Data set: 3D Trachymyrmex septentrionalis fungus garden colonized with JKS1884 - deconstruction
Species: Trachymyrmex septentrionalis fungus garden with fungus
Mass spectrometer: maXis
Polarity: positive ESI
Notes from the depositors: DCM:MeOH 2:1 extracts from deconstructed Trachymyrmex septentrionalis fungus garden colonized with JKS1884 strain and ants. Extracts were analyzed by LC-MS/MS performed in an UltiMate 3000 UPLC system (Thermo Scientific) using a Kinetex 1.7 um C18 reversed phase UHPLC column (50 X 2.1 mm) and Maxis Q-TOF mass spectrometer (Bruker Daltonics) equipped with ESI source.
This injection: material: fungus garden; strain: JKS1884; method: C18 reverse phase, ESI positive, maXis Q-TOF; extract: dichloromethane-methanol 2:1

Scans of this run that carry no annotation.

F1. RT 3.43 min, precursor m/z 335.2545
114.129   100
100.114   24
199.182   22
175.123   21
302.216   16
185.101   12
227.176   10
115.131   8
287.195   5
333.167   5
277.179   5
159.115   4

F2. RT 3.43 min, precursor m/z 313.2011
146.119   100
100.114   65
309.119   32
291.113   20
254.115   15
200.145   14
190.046   14
160.115   13
101.118   11
147.121   11
310.128   10
188.143   9
189.096   9
191.051   8
178.158   8
297.682   8
272.135   8
311.184   7
292.131   7
289.179   7
280.171   7
262.154   7
237.055   7
201.150   6
280.130   6
173.048   6
124.078   6
133.101   6
255.117   6
224.108   5
228.133   5
234.225   5
277.139   5
308.153   5
131.081   5
200.071   4

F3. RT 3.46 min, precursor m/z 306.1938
132.102   100
200.143   66
172.042   62
96.083   53
291.115   51
284.128   44
188.143   43
160.115   40
266.121   39
255.145   33
180.095   32
190.048   32
105.036   28
207.113   27
238.083   24
280.132   24
246.137   22
272.127   22
100.114   21
226.082   21
251.048   20
123.119   20
228.139   20
189.101   19
202.104   19
254.121   19
178.158   17
266.151   17
261.148   17
182.087   17
203.055   17
252.106   17
252.047   16

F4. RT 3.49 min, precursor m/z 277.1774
277.177   100
178.049   57
166.050   39
234.112   25
192.067   5
219.055   5
193.122   4
185.128   4
177.094   3
202.108   3
175.005   3
176.034   3
171.119   3
118.062   3
101.022   3
189.058   3
99.048   3
166.078   3
260.182   3
215.094   3
123.017   2
144.097   2
149.099   2

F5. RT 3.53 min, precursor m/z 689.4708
689.475   100
388.257   57
275.175   55
100.113   26
302.217   25
247.181   21
515.360   19
175.121   17
276.178   16
293.127   14
389.260   13
248.174   11
185.095   11
516.364   10
376.189   10
224.168   8
269.150   7
213.112   7
241.192   6
388.192   6
233.166   5
331.153   5
285.188   5
562.366   5
130.099   5
391.210   5
319.113   5
225.171   4
361.049   4
455.995   4
217.061   4
151.076   4
349.123   4
217.125   4
261.155   4
330.032   4

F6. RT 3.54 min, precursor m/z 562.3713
562.370   100
114.129   91
100.114   39
233.166   38
388.259   36
175.119   30
234.114   23
115.132   20
235.117   17
293.129   16
389.259   16
302.216   14
285.192   14
185.105   14
307.159   14
120.079   11
178.052   11
166.045   10
303.228   10
224.169   9
217.121   9
261.154   9
291.153   9
268.157   9
280.116   8
101.105   8
364.119   8
245.115   8
351.161   8
236.142   7
316.116   7
249.089   7
356.152   7
193.067   7
236.054   7
364.171   7

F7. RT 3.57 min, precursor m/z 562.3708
234.111   100
100.115   34
280.119   30
178.051   29
175.120   26
233.165   24
562.365   24
120.081   22
235.118   18
114.130   17
268.102   15
344.074   15
261.155   12
388.255   12
179.054   10
285.184   9
389.263   9
281.124   9
302.219   9
241.125   9
202.005   8
201.131   8
199.087   8
273.108   8
385.138   7
371.214   7
393.223   6
114.110   6
155.047   6
295.158   6
205.060   6
125.062   6
217.088   6
303.097   6
328.109   6
184.075   6

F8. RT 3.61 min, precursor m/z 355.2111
114.129   100
120.082   37
115.133   29
100.113   26
233.164   21
175.121   20
121.085   13
227.179   11
273.184   9
101.116   9
119.088   9
171.119   8
174.091   6
159.115   6
185.105   6
234.166   5
262.169   5
114.104   5
176.124   5
173.130   5
149.097   5
279.067   4
289.211   4
288.202   4
261.163   4
179.110   4

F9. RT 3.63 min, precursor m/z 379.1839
220.098   100
178.049   20
221.100   17
166.052   14
234.110   11
232.057   9
220.064   9
204.066   8
179.052   5
137.023   5
377.194   5
109.103   5
232.095   5
257.147   4

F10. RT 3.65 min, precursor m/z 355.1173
239.070   100
281.080   77
114.130   29
249.090   27
309.110   22
266.058   18
308.103   18
120.082   17
267.100   17
253.085   17
240.074   15
282.083   13
279.100   12
355.116   9
175.117   9
294.088   8
100.114   8
277.084   7
207.079   6
115.134   6
235.075   6
179.084   6
251.070   6
233.164   6
173.134   6
211.148   5
211.074   5
234.168   4
107.088   4
209.092   4
237.053   4

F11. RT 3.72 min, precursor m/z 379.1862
234.113   100
178.049   76
192.066   31
235.116   16
377.195   13
215.144   7
313.148   7
343.159   7
236.091   7
311.122   7
272.156   6
315.158   6
159.118   6
269.149   6
208.125   6
220.102   6
213.125   5
271.163   5
165.090   5
249.100   5
281.151   5
193.073   5
245.149   5
191.177   5
192.033   5
211.082   5
205.121   4
225.126   4
160.119   4
147.079   4
219.082   4
285.184   4
201.164   4
278.106   4
188.131   4
157.098   4

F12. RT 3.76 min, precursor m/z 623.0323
540.006   100
623.032   92
477.990   43
558.017   33
475.993   27
393.971   26
455.987   19
413.977   17
415.972   15
541.009   12
351.961   11
331.954   11
289.943   9
457.981   6
478.992   6
353.955   6
373.966   5
559.021   5
333.949   5
290.927   5
291.939   4
125.993   4
269.938   4
395.969   4
329.959   4

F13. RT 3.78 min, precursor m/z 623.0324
540.006   100
623.032   91
477.989   41
558.016   36
393.971   24
475.992   24
455.987   20
413.977   15
415.972   14
331.952   12
541.007   12
351.960   9
289.943   8
457.985   7
373.964   5
353.954   5
395.965   4
287.946   4
290.924   4
329.958   4
478.987   4

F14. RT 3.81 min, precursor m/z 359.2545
114.129   100
100.114   33
120.082   24
233.164   18
189.134   15
199.120   13
316.232   12
261.159   9
115.130   6
234.171   5
101.119   4

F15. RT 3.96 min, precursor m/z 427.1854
266.082   100
234.113   36
178.049   19
267.086   18
202.108   11
235.113   10
192.067   8
268.090   6
227.182   5
145.049   4
238.083   4
220.075   4

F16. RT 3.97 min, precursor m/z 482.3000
433.246   100
451.257   86
482.302   42
452.261   34
434.250   25
393.215   10
98.101   7
379.199   6
126.094   6
190.163   6
453.262   5
107.088   5
375.199   5
162.132   5
202.156   5
147.118   5
376.214   4

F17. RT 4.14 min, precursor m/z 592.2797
114.129   100
562.366   23
287.059   18
175.120   17
213.125   16
388.260   14
393.221   13
233.163   12
275.164   10
245.121   10
327.179   10
337.156   9
401.182   8
174.055   8
172.099   8
589.323   8
100.115   7
149.053   7
184.071   7
219.145   7
368.122   7
449.316   7
225.167   7
291.163   7
235.113   7
165.817   7
161.063   7
500.267   7
251.084   7
253.116   7
409.208   7
227.177   7
344.142   7
385.093   7
529.105   7
173.123   7

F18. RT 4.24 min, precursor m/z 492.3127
114.129   100
100.113   23
221.079   21
126.022   19
233.164   16
388.260   15
203.070   9
389.261   8
175.123   8
261.162   8
217.131   8
263.124   7
120.084   7
115.133   6
402.276   6
199.113   6
293.106   6
221.113   5
178.049   5
207.118   5
95.087   5
156.103   5
235.132   5
203.100   5
171.121   4
455.243   4
245.120   4
135.118   4

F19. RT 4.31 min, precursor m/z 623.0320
540.005   100
623.032   87
477.988   37
558.017   35
393.971   22
475.993   20
455.987   19
413.977   15
415.974   12
331.953   12
541.008   11
351.960   10
457.983   7
289.944   6
353.957   4
395.967   4
373.966   4
478.989   4
269.935   4
559.018   4

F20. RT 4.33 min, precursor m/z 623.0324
540.006   100
623.032   85
477.989   42
558.016   35
393.969   25
475.993   22
455.988   21
413.976   15
541.007   13
415.972   13
331.952   12
351.960   10
457.981   7
289.943   7
353.956   5
269.938   5
395.966   5
329.959   4
373.965   4
290.927   4
287.947   4
478.986   4
311.946   4
349.965   4

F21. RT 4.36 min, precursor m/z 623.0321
623.032   100
540.006   91
477.989   38
558.016   30
475.992   22
393.970   21
455.986   20
413.976   15
331.953   14
541.010   12
415.972   12
351.960   9
289.943   6
457.981   5
291.939   4
373.964   4
290.929   4
478.991   4
353.953   4
333.950   4
395.967   4

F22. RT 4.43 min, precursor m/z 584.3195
184.074   100
104.109   17
185.073   11
424.209   11
258.112   5
125.002   4

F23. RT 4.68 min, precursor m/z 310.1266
308.257   100
262.252   19
141.017   16
236.236   15
107.087   11
123.119   11
208.201   10
118.079   10
133.065   10
105.072   10
138.123   10
147.046   9
133.100   9
136.114   8
293.209   8
191.039   8
222.222   7
237.244   7
261.108   7
248.240   7
159.017   7
227.028   7
153.054   6
108.078   6
200.118   6
124.115   6
193.121   6
236.148   6
105.027   6
264.152   5
275.211   5
95.081   5
257.046   5
132.100   5
171.077   5
174.098   5

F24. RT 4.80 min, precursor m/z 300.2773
298.307   100
140.145   49
235.164   30
280.298   24
209.147   18
253.190   17
202.108   12
123.112   11
201.154   11
142.115   11
97.104   11
199.147   10
105.071   8
282.272   8
193.089   8
141.151   8
162.105   8
171.122   8
109.103   7
145.101   7
109.068   7
236.166   7
114.134   7
154.156   7
227.101   7
281.074   7
227.179   6
261.146   6
239.173   6
197.129   6
172.036   6
243.174   6
179.148   6
200.148   6

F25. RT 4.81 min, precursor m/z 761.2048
178.062   100
231.015   88
251.067   65
668.262   27
263.102   22
341.113   21
179.066   20
531.202   18
205.061   15
248.057   15
245.112   13
199.110   12
195.086   11
669.255   11
197.029   10
176.035   10
262.094   10
160.040   9
177.037   9
388.125   8
162.056   8
233.011   8
353.114   8
222.070   7
194.051   7
221.061   7
503.203   7
194.084   7
189.128   7
163.044   7
477.110   7
171.121   7
176.059   6
233.058   6
217.122   6
150.056   6

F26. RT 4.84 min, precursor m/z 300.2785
298.273   100
300.279   7
140.145   7
235.166   7
280.300   6

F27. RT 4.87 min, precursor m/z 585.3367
216.122   100
217.127   16
159.068   13
123.117   13
371.212   10
585.335   6
306.133   5
176.092   5
324.229   5
583.313   5
251.122   5
525.249   4
199.110   4
115.042   4
305.131   4
121.103   4
401.216   4

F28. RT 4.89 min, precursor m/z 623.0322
623.032   100
540.005   97
477.989   40
558.017   31
475.993   23
393.970   20
455.987   18
413.977   14
415.972   13
541.008   12
331.954   12
351.958   8
289.943   6
457.981   6
353.955   6
395.966   5
478.985   5
329.957   4

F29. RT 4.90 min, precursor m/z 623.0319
623.032   100
540.006   91
477.990   34
558.016   30
393.970   21
475.992   19
455.987   18
413.976   14
415.970   13
541.009   12
331.954   9
351.961   8
289.942   6
457.984   5
478.991   5
269.938   4
353.956   4
329.957   4

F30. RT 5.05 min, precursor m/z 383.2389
295.151   100
223.132   43
335.218   20
296.157   15
195.098   9
383.234   6
247.086   6
265.140   5
107.085   5

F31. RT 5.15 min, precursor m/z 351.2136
263.127   100
207.100   97
222.118   32
221.116   25
191.104   19
172.118   13
208.100   12
159.119   12
351.217   12
161.098   11
190.971   11
107.087   11
163.108   10
211.059   10
217.076   10
233.154   10
179.097   9
202.108   9
177.126   8
175.150   8
166.091   8
205.117   8
137.061   8
166.068   8
264.135   8
155.016   7
192.104   7
254.103   7
333.202   7
178.942   7
179.070   7
114.095   7
119.088   7
164.155   7
219.144   7
163.040   7

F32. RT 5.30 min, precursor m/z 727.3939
247.086   100
229.075   59
259.086   32
273.102   30
217.075   21
211.066   19
255.089   18
241.073   17
231.091   17
283.082   16
271.085   16
253.077   15
239.056   14
199.062   13
257.067   13
245.067   12
383.172   11
257.106   11
275.082   11
274.103   10
285.099   10
203.062   10
233.070   9
227.059   9
213.081   8
239.094   8
146.996   8
221.072   8
265.076   8
349.158   8
165.007   8
260.091   7
207.100   7
248.087   7
171.035   7
195.099   7

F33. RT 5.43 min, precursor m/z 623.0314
623.032   100
540.006   99
477.988   39
558.016   33
393.968   21
475.992   19
455.985   18
413.977   14
541.008   12
415.972   12
331.954   11
351.959   8
457.981   6
289.942   6
559.015   5
478.989   5
333.948   5
353.955   4
125.992   4
329.960   4
269.935   4
291.940   4
290.927   4

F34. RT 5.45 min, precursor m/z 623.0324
623.032   100
540.005   99
477.989   41
558.015   39
475.992   25
393.968   23
455.986   20
413.977   17
415.972   13
541.009   12
331.953   12
351.961   9
289.944   7
457.981   7
478.989   5
287.948   5
269.935   5
373.964   5
353.956   4
395.966   4
559.017   4

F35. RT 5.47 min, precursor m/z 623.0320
540.005   100
623.033   95
477.988   38
558.016   32
475.993   23
393.969   20
413.976   15
455.988   15
415.973   13
331.953   12
541.010   11
351.959   11
457.982   6
289.943   6
333.946   5
395.968   5
287.949   5
353.954   4
559.018   4
290.928   4
478.988   4

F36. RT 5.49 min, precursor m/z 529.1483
485.121   100
457.127   98
529.148   96
413.100   56
511.137   49
486.126   41
467.111   40
458.131   34
451.115   32
439.116   24
449.100   23
469.126   23
395.090   22
441.092   18
455.110   17
414.105   17
397.107   15
433.104   15
512.142   14
487.136   13
468.114   12
421.105   12
409.106   11
456.117   10
407.091   10
423.114   10
425.107   9
473.128   9
493.125   9
440.121   8
385.063   8
211.146   8
452.118   8
369.112   8
450.106   8
470.132   8

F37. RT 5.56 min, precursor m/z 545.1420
473.122   100
545.144   69
501.122   60
543.127   28
455.110   23
502.125   22
474.132   19
483.106   18
484.093   12
429.101   12
437.101   10
441.069   9
529.124   8
525.113   8
401.099   8
438.076   7
442.098   7
277.143   7
123.018   7
482.109   7
152.139   6
503.116   6
430.090   6
247.130   6
370.063   6
154.130   6
295.186   6
179.092   6
133.064   6
445.053   6
445.132   6
471.081   6
227.108   6
458.120   6
499.105   6
183.130   6

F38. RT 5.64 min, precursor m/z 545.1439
473.120   100
501.113   87
545.147   47
502.125   21
474.122   21
483.118   15
457.132   14
455.114   13
401.104   12
484.100   12
173.135   12
339.250   11
211.147   10
183.137   10
529.146   10
438.072   10
441.092   9
503.118   9
455.080   9
457.093   9
95.094   8
208.058   8
485.126   8
472.110   8
275.131   8
245.104   8
543.384   7
253.159   7
159.106   7
443.034   7
207.128   7
163.139   7
215.072   7
252.183   7
512.267   7
525.117   7

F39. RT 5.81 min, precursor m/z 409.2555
281.135   100
321.168   45
169.047   19
282.142   14
322.172   9
409.256   7
109.104   7
211.093   6
293.171   5
183.062   4
183.124   4
161.139   4

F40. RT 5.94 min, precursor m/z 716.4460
370.197   100
257.113   93
455.249   77
369.212   63
409.280   51
324.227   32
284.160   25
201.160   24
456.252   19
371.199   18
258.116   14
342.201   14
410.282   12
692.433   11
211.144   10
356.180   8
395.264   7
128.072   6
441.233   6
325.233   5
693.439   5
310.213   5
266.149   5
579.349   5
215.174   5
341.217   4
609.431   4
